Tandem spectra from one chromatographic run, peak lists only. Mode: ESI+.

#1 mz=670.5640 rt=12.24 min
strong (>30%): 670.5619
medium (5-30%): 123.1175 125.1353 131.0705 158.9660 211.2028 215.0927 223.1083 226.9499 265.9607 291.1626 326.9513 348.3205 362.9236 381.2187 381.9146 390.2475 392.2518 401.9440 433.3015 466.5419 487.2891 591.5167 667.4078 667.4979 667.6810 668.4151 668.6537

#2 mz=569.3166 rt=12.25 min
strong (>30%): 569.3116
medium (5-30%): 90.9747 158.9624 226.9504 228.9580 230.9801 240.2701 294.9352 336.9629 338.1842 362.9252 363.9342 430.9125 443.3810 447.0050 476.5456 485.1913 499.3046 511.5695 522.5551 526.5168 529.5215 530.5291 566.4857 566.5500 567.2916 567.4470 567.4857

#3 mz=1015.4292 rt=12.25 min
strong (>30%): 508.5428 811.4612 812.4661
medium (5-30%): 158.9648 232.9481 276.1900 351.3021 433.8941 469.9214 509.5583 510.5507 510.5964 527.5494 556.2252 644.4337 699.5858 813.4604 813.5469 814.4527 834.4438 879.4476 880.4529 881.4314 901.4335 943.6340 969.4236 1012.5674 1015.4277

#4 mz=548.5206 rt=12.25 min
strong (>30%): 481.2643 548.5183
medium (5-30%): 90.9804 105.0660 173.0735 214.1276 226.9503 256.2679 322.3147 347.1514 363.1585 420.3252 426.2173 444.4596 481.3149 482.2713 487.3330 498.2634 506.5429 508.5488 528.5190 538.3097 545.1191 545.3343 545.5498 546.3164 546.4373 546.5063

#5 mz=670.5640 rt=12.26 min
strong (>30%): 670.5600
medium (5-30%): 226.9495 265.9594 362.9228 401.9418 469.9276 667.3979 668.4044
weak (<5%): 96.0942 200.1370 283.2632 340.3616 382.2529 390.2506 401.2783 430.9092 432.9078 458.0591 464.2134 495.4389 539.4664 566.8858 601.5249 623.4714 640.3877 666.6592 666.9275 668.5046

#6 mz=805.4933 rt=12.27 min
strong (>30%): 535.2703 536.2722 805.4871
medium (5-30%): 158.9638 217.1054 226.9523 229.0994 273.1750 304.2660 404.9146 422.2368 430.9194 439.2792 447.2616 475.0563 514.4344 555.2068 583.2491 673.8857 715.4936 772.9927 797.7676 801.5703 802.4211 802.5760 803.4857 803.6091 803.8898

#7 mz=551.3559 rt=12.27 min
strong (>30%): 508.5440 548.5152 551.3555
medium (5-30%): 481.2618 504.2429 509.5453 549.3537 549.5182 549.5844
weak (<5%): 51.0678 185.1078 186.0839 189.1644 199.0938 217.9450 223.2093 226.9566 282.3186 355.0234 442.4300 465.2344 465.3033 485.7919 508.1386 510.5808 548.3658 549.2609 549.4272

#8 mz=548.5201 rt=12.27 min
strong (>30%): 548.5167
medium (5-30%): 254.2768 256.2547 269.9020 271.2475 279.2911 294.3184 309.1422 317.0764 347.3441 416.9939 421.2354 443.4437 481.2608 482.2735 492.5430 493.7066 498.2454 503.2462 504.5245 508.5443 515.2744 545.3140 545.4023 545.5422 546.3964 546.4930 546.5815

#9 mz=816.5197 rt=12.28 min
strong (>30%): 812.4617 813.4672 816.5087
medium (5-30%): 115.0309 173.0813 175.1270 244.1634 262.1117 265.1039 335.2588 400.2344 440.1807 456.3654 498.2231 498.9120 522.5757 523.2655 539.2492 583.2489 591.4734 608.2456 636.4050 692.9421 744.4882 773.5627 810.8342 813.6846 814.7149

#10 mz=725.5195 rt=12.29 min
strong (>30%): 725.5190
medium (5-30%): 469.2747 497.3010 656.5039 685.4362 686.4418 721.5106 722.5062 723.5198 723.5708
weak (<5%): 139.1483 160.0560 243.0826 286.2422 315.2901 337.2085 392.2093 421.2365 463.8031 476.3251 505.1653 510.3272 582.8755 621.4185 657.3676 690.0080 711.6092 721.9998

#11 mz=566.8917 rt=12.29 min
strong (>30%): 158.9649 226.9520 294.9391 362.9269 363.9245 430.9183 520.5740 522.5674 530.5321 564.5527
medium (5-30%): 122.1018 133.0836 183.2123 223.0999 282.2834 282.3235 286.2598 330.2315 334.8735 361.1103 466.5547 497.2565 499.3090 501.3925 507.2610 529.8159 564.5029 565.2725

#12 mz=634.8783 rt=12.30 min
strong (>30%): 158.9655 226.9528 362.9278 430.9147 569.3196 570.3279 632.4966
medium (5-30%): 125.1044 165.0880 179.0658 187.0630 203.7805 213.0722 250.1181 294.9350 320.2428 355.1931 401.9495 466.5417 498.9120 561.8497 566.8994 566.9752 617.7228 630.2411 631.2896 631.4905 632.3814

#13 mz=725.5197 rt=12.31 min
strong (>30%): 725.5188
medium (5-30%): 226.9535 469.2779 497.3152 657.3702 685.4329 686.4404
weak (<5%): 137.0620 217.1236 219.1342 239.2290 263.1768 296.8554 456.8301 486.3548 498.3087 545.8547 556.7335 584.2603 671.2125 672.4815 687.4413 692.4412 706.4686 722.4882 722.5754 723.4383 723.5720

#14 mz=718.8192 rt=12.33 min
strong (>30%): 718.8117
medium (5-30%): 175.9554 226.9504 227.9447 243.1389 243.9433 247.1998 265.9597 269.9223 291.2463 322.3262 379.9111 403.2393 430.9174 495.5804 506.2530 524.3693 640.9133 649.4264 650.4537 659.5792 703.8842 715.4208 715.5724 716.4628 716.5433 716.5928 716.8750

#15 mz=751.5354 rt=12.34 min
strong (>30%): 751.5318
medium (5-30%): 495.2874 497.3043 683.4296 747.8607
weak (<5%): 226.9499 311.2550 317.2010 350.2439 362.2340 362.9261 380.2405 392.2641 409.1916 466.5370 469.2784 470.2745 495.5563 523.3228 668.4872 684.4315 705.5741 709.3752 746.5202 747.5903 748.8518 749.4531 749.5158

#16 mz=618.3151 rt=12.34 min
strong (>30%): 315.0572 333.0679 521.2253 577.2842
medium (5-30%): 108.0796 282.3165 299.0274 316.0584 317.0548 318.0581 334.0719 335.0652 522.2300 523.2264 562.2537 578.2897 579.2888 580.2829 581.3863 615.3434
weak (<5%): 191.1407 219.0911 273.2215 301.0222 520.5792 524.2175 615.2908 616.5585

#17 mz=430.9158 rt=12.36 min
strong (>30%): 226.9510
medium (5-30%): 158.9625 227.9547 229.1712 294.9345 415.2465 428.7271 429.1679 429.2411 429.2746 429.3170
weak (<5%): 68.0651 107.9661 203.0642 228.9568 252.8813 294.0966 342.4055 347.2321 350.2761 363.9338 365.1401 365.2694 371.2197 385.1643 397.2212 428.2388 428.3226

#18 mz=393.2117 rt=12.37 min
strong (>30%): 393.2076
medium (5-30%): 158.9637
weak (<5%): 110.0649 226.9470 268.1354 288.1540 289.8152 307.8586 345.0475 390.2628 391.2004 391.2587

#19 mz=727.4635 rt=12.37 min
strong (>30%): 685.4351 725.5195 727.4553
medium (5-30%): 114.0934 184.1069 236.1490 253.0654 265.1812 271.1159 292.2734 301.1351 313.9507 314.2752 330.2155 334.2421 446.3646 457.3684 466.5267 469.2592 575.8595 644.7251 645.5962 650.0625 658.5338 686.4402 706.4653 724.9675 725.2194

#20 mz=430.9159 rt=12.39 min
strong (>30%): 226.9508 429.3183
medium (5-30%): 133.0806 158.9646 215.0889 227.0038 227.9492 252.8783 265.9593 266.1183 283.1115 339.1829 347.2724 358.3488 362.9333 365.1662 375.1986 378.9668 390.2112 415.2436 417.2527 428.4000 429.1667 429.2086 429.2480 429.2635
weak (<5%): 428.2973

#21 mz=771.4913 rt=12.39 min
strong (>30%): 226.9497 498.8985 769.5113 771.4799
medium (5-30%): 108.0787 143.1053 144.1142 156.9830 158.9631 189.1583 332.2419 362.9215 372.9468 430.9120 469.9141 478.2963 494.5562 496.9474 499.9062 549.3724 566.8905 569.3057 634.8712 707.4804 713.7195 768.6589 769.4342 769.8148

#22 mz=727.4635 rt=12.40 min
strong (>30%): 727.4590
medium (5-30%): 185.9638 218.9168 269.0974 271.1647 276.1129 296.2196 371.2077 410.2975 438.2689 444.2556 446.2981 455.1869 456.8487 522.5875 523.9423 657.3617 658.3484 682.5169 685.4321 686.4360 724.4933 724.6531 725.3524 725.4036 725.4540 725.5179 725.9528

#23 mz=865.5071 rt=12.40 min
strong (>30%): 583.2521 863.4874 865.5024
medium (5-30%): 223.0272 226.9531 272.1586 288.9955 325.2035 326.0654 326.1588 327.2380 378.2736 498.8919 504.2766 566.8914 607.2546 608.2578 609.2590 610.2773 614.4982 621.4323 639.1321 671.4559 702.8633 778.9944 841.4290 841.7407 862.5859

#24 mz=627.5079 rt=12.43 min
strong (>30%): 373.2809 627.5025
medium (5-30%): 122.0955 123.1003 136.9354 226.9541 362.9372 374.2796 375.2859 466.5365 624.6492 625.2930 625.5212
weak (<5%): 90.9781 107.0827 133.9867 254.3204 270.3296 282.3084 323.1788 326.8817 354.8936 417.2608 469.9283 560.5134 623.3776 625.3850 625.6504

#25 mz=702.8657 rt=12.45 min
strong (>30%): 158.9626 226.9495 430.9113
medium (5-30%): 173.1334 193.1320 232.9773 236.9738 265.9561 271.2439 293.9876 294.9473 295.1866 331.1711 362.9248 424.2651 498.8997 511.3372 535.0259 566.8967 569.3876 577.5135 615.6099 621.5847 631.4332 641.4197 643.5183 663.4719 699.4189

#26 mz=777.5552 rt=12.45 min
strong (>30%): 775.5673 777.5455
medium (5-30%): 123.1164 192.0686 221.2153 226.9539 235.0842 243.0883 244.0201 337.2875 352.8849 389.2610 466.5398 469.9153 497.3065 497.8360 511.1842 511.8504 519.2252 521.3087 522.3154 581.3702 585.4515 665.8116 773.4805 774.5805 774.8710 775.8750

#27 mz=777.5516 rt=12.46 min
strong (>30%): 777.5489
medium (5-30%): 243.0922 497.3095 498.3077 521.2919 522.3187 774.8751 775.4386 775.5684 775.8773
weak (<5%): 127.0351 158.9600 227.9656 245.2256 349.2019 360.2256 384.2134 577.8886 649.3853 765.4706 766.5392 768.4966 773.3429 773.4846 773.6639 773.8688 774.4938 774.6006

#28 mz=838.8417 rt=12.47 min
strong (>30%): 226.9492 294.9395 362.9233 430.9120 615.5001 634.8853 702.8652 770.8593
medium (5-30%): 130.1541 174.0833 279.2451 299.1812 314.2800 466.5393 475.3870 498.9064 522.5779 524.5876 566.9004 593.4311 616.5129 634.9611 771.5016 772.4884 813.8707 835.0143 835.6701 838.8340

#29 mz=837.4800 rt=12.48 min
strong (>30%): 226.9514 430.9142 702.8618 837.4802
medium (5-30%): 129.9884 158.9656 227.9509 270.9854 273.1789 279.0988 319.1359 362.9249 429.2928 498.9093 522.5982 527.0704 566.8876 581.2472 583.2496 634.8761 635.8826 714.6435 770.8495 771.4912 814.1943 817.7134 835.4590 835.6124

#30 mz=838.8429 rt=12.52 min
strong (>30%): 226.9521 362.9280 430.9185 615.4921 702.8735 838.8506
medium (5-30%): 122.0933 158.9629 190.0855 273.0876 294.9361 337.8016 353.2739 377.2691 379.2722 386.2498 475.3017 566.8898 592.8007 596.8365 603.2834 634.8767 703.8651 771.4887 772.5651 826.8187 828.5995 836.4951

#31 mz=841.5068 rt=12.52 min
strong (>30%): 226.9522 566.8906 583.2527 839.4974
medium (5-30%): 101.0701 158.9629 230.9933 294.9374 313.2234 362.9283 430.9132 498.9007 555.2471 582.2429 615.4965 616.4977 617.5048 634.8864 649.4330 702.8677 770.8359 771.4985 777.5512 778.5560 826.5726 837.4813 838.4976 841.5088

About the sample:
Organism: Cyanobacteria
Instrument: maXis
Preparation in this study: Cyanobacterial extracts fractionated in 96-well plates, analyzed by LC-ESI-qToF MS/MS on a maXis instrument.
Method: LC-ESI-qToF MS/MS, maXis
Data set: Cyanobacteria
MassIVE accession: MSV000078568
